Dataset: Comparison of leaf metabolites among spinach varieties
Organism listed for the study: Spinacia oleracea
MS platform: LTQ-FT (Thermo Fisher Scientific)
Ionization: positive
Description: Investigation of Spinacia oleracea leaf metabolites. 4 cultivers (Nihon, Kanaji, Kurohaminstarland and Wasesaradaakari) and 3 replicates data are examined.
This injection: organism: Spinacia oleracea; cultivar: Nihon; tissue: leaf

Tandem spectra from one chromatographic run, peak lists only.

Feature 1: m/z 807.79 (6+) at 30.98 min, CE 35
strong (>30%): 759.93 919.07 1012.78
medium (5-30%): 602.66 676.67 685.34 686.32 696.63 733.23 742.00 767.27 768.31 838.11 840.77 847.13 900.42 903.55 904.59 956.73 963.13 1050.47 1120.63
weak (<5%): 718.36 791.28 842.44 894.70 907.42 964.05

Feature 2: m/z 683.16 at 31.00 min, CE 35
strong (>30%): 331.06
medium (5-30%): 298.07 315.13
weak (<5%): 260.13 316.18 353.09

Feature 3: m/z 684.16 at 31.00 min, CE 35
strong (>30%): 331.14 332.14
medium (5-30%): 298.07 299.14 315.07 316.06 317.06
weak (<5%): 260.12 353.04 354.12

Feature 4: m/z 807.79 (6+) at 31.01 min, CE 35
strong (>30%): 759.81 919.03 1012.87
medium (5-30%): 602.77 676.45 685.28 696.45 733.00 741.91 767.19 790.56 838.15 840.71 842.39 846.99 900.02 903.56 956.70 963.04 1012.27 1050.44 1120.61 1482.81
weak (<5%): 628.70 675.21 685.96 869.10 987.62

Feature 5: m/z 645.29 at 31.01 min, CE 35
strong (>30%): 613.15
medium (5-30%): 490.12 492.23 522.11
weak (<5%): 448.25 595.26

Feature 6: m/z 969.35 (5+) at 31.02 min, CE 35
strong (>30%): 1120.87
medium (5-30%): 620.37 628.69 685.29 741.94 1120.21 1158.53 1257.27 1543.10
weak (<5%): 528.77 585.67 605.81 697.14 805.53 944.04 1051.13 1054.27 1115.25 1161.14 1519.22

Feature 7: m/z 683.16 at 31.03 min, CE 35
strong (>30%): 331.10
medium (5-30%): 315.20
weak (<5%): 260.08 298.05 316.14 353.02

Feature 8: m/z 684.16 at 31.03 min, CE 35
strong (>30%): 331.06 332.09
medium (5-30%): 298.15 299.14 315.12 316.14
weak (<5%): 260.09 317.17 353.02 354.00

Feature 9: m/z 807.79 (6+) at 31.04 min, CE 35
strong (>30%): 759.83 919.02 1012.81
medium (5-30%): 602.62 628.69 685.62 733.09 741.75 742.40 767.27 788.11 838.21 840.64 847.01 900.16 903.12 903.89 987.68 1072.29 1120.39 1121.15
weak (<5%): 572.35 620.22 658.80 677.24 755.36 790.43 842.64

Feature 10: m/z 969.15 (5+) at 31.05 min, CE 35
strong (>30%): 1120.41
medium (5-30%): 542.11 553.81 671.30 685.35 724.59 732.92 741.86 830.12 832.13 916.40 948.14 1087.48 1121.17 1122.20 1123.42 1158.26 1656.26
weak (<5%): 516.01 608.26 662.90 667.34 670.44 1054.54 1402.95

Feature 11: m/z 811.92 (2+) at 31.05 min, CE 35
strong (>30%): 680.97 736.66 737.45
medium (5-30%): 666.10 667.02 680.26 722.85 723.51 788.98 794.49 1066.46 1165.55 1166.54 1223.51
weak (<5%): 728.06 793.80 1067.49 1164.57 1167.60 1222.60

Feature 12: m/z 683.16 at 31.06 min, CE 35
strong (>30%): 331.07
medium (5-30%): 298.03 315.10
weak (<5%): 260.19 316.19 353.11

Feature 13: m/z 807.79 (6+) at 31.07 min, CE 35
strong (>30%): 759.82 918.99 1012.79
medium (5-30%): 628.77 676.62 685.41 732.80 733.40 741.82 742.48 767.13 838.18 840.65 842.34 846.75 847.45 868.82 900.15 903.39 904.29 1120.19 1120.82
weak (<5%): 696.40 717.98 760.59 894.60 963.10 987.44

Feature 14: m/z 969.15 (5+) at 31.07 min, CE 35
strong (>30%): 1120.38
medium (5-30%): 584.37 626.75 685.71 741.83 840.61 869.00 929.44 948.88 951.39 1121.07 1123.56 1143.45 1159.24 1257.53 1446.15
weak (<5%): 676.04 692.83 708.16 952.71 1098.77 1370.69 1482.55

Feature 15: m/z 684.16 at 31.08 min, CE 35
strong (>30%): 331.14 332.19
medium (5-30%): 297.91 299.04 315.06 316.06 317.09 353.19 354.13
weak (<5%): 260.15 261.10 281.05

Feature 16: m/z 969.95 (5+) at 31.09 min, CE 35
strong (>30%): 1120.96
medium (5-30%): 685.68 741.96 742.84 840.85 1121.89 1158.50
weak (<5%): 620.05 629.37 676.79 732.96 733.70 868.83 1012.69 1013.46 1196.36

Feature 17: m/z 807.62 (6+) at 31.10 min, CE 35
strong (>30%): 759.85 840.77 918.99 1012.38 1012.98
medium (5-30%): 602.73 685.52 696.47 733.00 741.78 742.40 767.19 788.17 842.82 846.80 847.76 868.97 900.02 903.49 987.53 1120.52
weak (<5%): 620.21 628.90 642.88 675.41 676.34 761.09 838.12

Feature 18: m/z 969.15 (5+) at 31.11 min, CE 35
strong (>30%): 1120.66
medium (5-30%): 685.13 685.77 732.87 742.06 742.94 1013.34 1121.51 1158.51 1191.73 1196.23
weak (<5%): 633.22 676.36 719.69 840.59 1007.23

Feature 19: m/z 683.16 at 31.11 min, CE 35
strong (>30%): 331.05
medium (5-30%): 315.12 316.21
weak (<5%): 260.12 298.02 353.03

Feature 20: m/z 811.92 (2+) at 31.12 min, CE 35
strong (>30%): 680.52 736.66 737.37
medium (5-30%): 666.65 681.35 722.64 723.48 738.01 788.89 793.78 794.58 1066.44 1067.49 1164.67 1165.56 1166.45 1222.53 1223.59
weak (<5%): 665.66 667.45 728.64 802.36 995.49 1167.53 1224.65

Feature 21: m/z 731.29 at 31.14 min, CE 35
strong (>30%): 699.11
medium (5-30%): 576.09 608.10 613.17 655.12 681.18

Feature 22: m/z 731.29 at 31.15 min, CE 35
strong (>30%): 699.17
medium (5-30%): 576.20 608.15 655.20 681.28
weak (<5%): 613.12

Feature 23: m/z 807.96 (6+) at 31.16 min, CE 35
strong (>30%): 759.89 919.04 1012.83 1120.53
medium (5-30%): 629.08 658.81 685.36 696.51 715.25 733.62 741.92 760.65 767.24 788.00 790.40 840.53 842.56 847.19 900.15 903.42 904.22 920.01 987.36
weak (<5%): 603.37 686.13 780.32 848.39 1013.62

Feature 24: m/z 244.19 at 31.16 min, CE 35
strong (>30%): 226.20

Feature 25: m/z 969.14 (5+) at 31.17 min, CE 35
strong (>30%): 1012.65 1120.58
medium (5-30%): 359.23 676.62 685.23 719.48 732.82 741.90 768.25 807.58 826.15 903.77 913.35 1121.75 1123.67 1158.33 1159.11
weak (<5%): 620.12 1160.73 1375.74 1434.20 1484.94 1555.84 1599.68

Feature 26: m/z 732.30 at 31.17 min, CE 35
strong (>30%): 700.07
medium (5-30%): 577.20 609.24
weak (<5%): 608.27 614.24 656.30 682.20

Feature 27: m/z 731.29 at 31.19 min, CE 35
strong (>30%): 699.17
medium (5-30%): 576.22 608.11 655.14 681.20
weak (<5%): 613.30

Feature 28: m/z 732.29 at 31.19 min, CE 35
strong (>30%): 700.14
medium (5-30%): 577.11 608.26 609.12 682.20 699.34
weak (<5%): 576.15 614.28 656.23

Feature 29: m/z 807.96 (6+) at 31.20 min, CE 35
strong (>30%): 741.94 759.80 919.23 1012.88
medium (5-30%): 602.65 628.95 642.00 675.36 685.36 696.31 717.92 733.02 761.16 767.26 790.56 840.65 842.67 846.79 847.95 868.85 899.86 903.58 963.21 987.60 1012.25 1072.63 1120.34 1482.92

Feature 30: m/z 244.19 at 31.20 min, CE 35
strong (>30%): 226.20

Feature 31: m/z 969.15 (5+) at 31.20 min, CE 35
strong (>30%): 1120.71
medium (5-30%): 685.53 733.11 742.03 840.83 1114.57 1121.51 1158.47 1196.29
weak (<5%): 676.55 706.60 761.61 1161.32 1518.95

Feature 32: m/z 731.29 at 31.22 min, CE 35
strong (>30%): 699.16
medium (5-30%): 576.16 608.13 655.20 681.07
weak (<5%): 613.16

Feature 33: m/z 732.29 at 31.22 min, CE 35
strong (>30%): 700.16
medium (5-30%): 577.15 608.23 609.11 614.29 656.23 699.28
weak (<5%): 576.19 682.25

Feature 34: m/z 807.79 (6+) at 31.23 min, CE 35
strong (>30%): 759.90 840.60 919.05 1012.84
medium (5-30%): 602.68 619.96 677.16 685.51 696.54 733.09 741.85 761.41 767.24 790.62 838.09 842.66 846.85 847.53 900.01 903.51 963.39 987.39 1050.29 1076.36 1120.52 1121.26
weak (<5%): 780.50 919.97

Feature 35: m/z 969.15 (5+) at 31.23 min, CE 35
strong (>30%): 1120.94
medium (5-30%): 741.93 742.64 1122.15 1158.19 1196.37 1518.90
weak (<5%): 685.34 686.02 841.21 1012.77 1088.50 1158.86

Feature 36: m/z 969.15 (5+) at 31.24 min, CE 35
strong (>30%): 868.74 1120.31
medium (5-30%): 639.33 732.66 741.76 777.60 811.25 872.40 903.29 1016.34 1122.93 1143.66 1156.37 1407.89 1482.23
weak (<5%): 482.02 1046.83 1051.63 1098.44 1410.25

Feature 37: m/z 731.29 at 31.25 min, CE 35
strong (>30%): 699.16
medium (5-30%): 576.07 608.13 613.26 655.13 681.13

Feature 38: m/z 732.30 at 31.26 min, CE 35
strong (>30%): 700.14
medium (5-30%): 577.19 609.20 682.24
weak (<5%): 656.28

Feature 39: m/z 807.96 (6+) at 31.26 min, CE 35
strong (>30%): 759.87 918.98 1012.85
medium (5-30%): 602.72 629.00 676.52 685.38 696.44 718.07 732.70 741.94 767.27 788.15 790.18 838.17 840.60 842.60 846.88 847.58 868.93 900.26 903.47 987.65 1012.24 1072.73 1120.62
weak (<5%): 755.35 921.00

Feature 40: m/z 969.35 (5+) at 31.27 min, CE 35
strong (>30%): 1120.69
medium (5-30%): 676.90 685.38 733.13 742.03 1013.43 1121.53 1157.84 1158.59
weak (<5%): 530.07 572.80 631.46 667.91 869.02 1050.86 1088.34 1196.24 1370.85

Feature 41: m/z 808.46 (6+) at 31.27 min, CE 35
strong (>30%): 741.98 759.97 918.95 1012.76 1013.53
medium (5-30%): 527.74 602.77 685.52 718.19 733.73 742.81 767.31 788.19 790.56 838.01 840.59 841.34 846.82 847.60 868.99 900.09 900.99 903.34 904.13 919.55 988.17 1120.72 1121.45

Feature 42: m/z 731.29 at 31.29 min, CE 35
strong (>30%): 699.18
medium (5-30%): 576.21 608.12 655.13 681.19
weak (<5%): 613.25

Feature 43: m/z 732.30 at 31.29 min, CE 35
strong (>30%): 700.15
medium (5-30%): 577.17 609.12 682.16 699.26
weak (<5%): 576.20 608.11 614.31 656.25

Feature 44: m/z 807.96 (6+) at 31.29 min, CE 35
strong (>30%): 759.91 919.29 1012.86
medium (5-30%): 602.63 685.27 696.41 733.40 741.88 742.57 767.16 840.74 846.82 847.51 868.97 899.93 900.65 903.49 918.66 956.95 1072.74 1120.63
weak (<5%): 628.69 718.30 760.93 790.75 838.02 963.09 1014.01

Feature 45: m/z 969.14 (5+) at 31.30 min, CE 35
strong (>30%): 742.03 1120.67
medium (5-30%): 409.46 463.81 614.61 655.11 718.38 732.80 951.18 1050.45 1056.00 1103.66 1114.65 1121.51 1158.30 1195.94 1257.50 1378.13 1780.13
weak (<5%): 685.22 710.91 807.45 831.48 954.26 1013.01 1122.33 1482.65 1504.70

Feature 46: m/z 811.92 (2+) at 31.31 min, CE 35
strong (>30%): 681.03 737.44
medium (5-30%): 666.17 667.04 680.15 723.28 736.70 789.02 793.81 794.46 1066.42 1067.49 1164.58 1165.64 1166.53 1222.61 1223.51
weak (<5%): 728.59 738.34 995.50 996.30 1065.40

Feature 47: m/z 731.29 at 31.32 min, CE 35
strong (>30%): 699.12
medium (5-30%): 576.11 608.10 655.27
weak (<5%): 613.18 681.21

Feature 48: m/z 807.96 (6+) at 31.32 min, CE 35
strong (>30%): 741.89 759.88 919.08 1012.80
medium (5-30%): 602.68 628.91 685.34 696.65 718.14 733.24 767.28 788.23 790.86 837.98 840.68 842.57 846.87 847.56 868.91 899.70 900.34 903.34 987.52 1072.54 1120.59
weak (<5%): 904.11 1013.78 1482.64

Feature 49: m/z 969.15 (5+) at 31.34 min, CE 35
strong (>30%): 1120.56
medium (5-30%): 629.28 685.64 727.63 741.81 742.48 787.76 840.32 869.01 919.25 1043.89 1064.24 1071.51 1150.45 1169.38 1195.76 1257.25 1259.87 1290.26 1455.08 1681.35
weak (<5%): 570.67 951.57 1122.67 1256.43 1369.63 1482.48 1523.23

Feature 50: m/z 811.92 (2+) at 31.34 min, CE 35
strong (>30%): 680.19 680.88 736.81 737.53
medium (5-30%): 666.59 723.37 728.98 788.99 794.05 1067.46 1164.58 1165.55 1166.48 1223.58
weak (<5%): 308.24 722.65 728.17 794.82 996.49 1065.55 1066.46 1167.59 1222.33

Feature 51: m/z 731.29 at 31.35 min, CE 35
strong (>30%): 699.13
medium (5-30%): 576.09 608.09 655.18 681.21
weak (<5%): 613.26
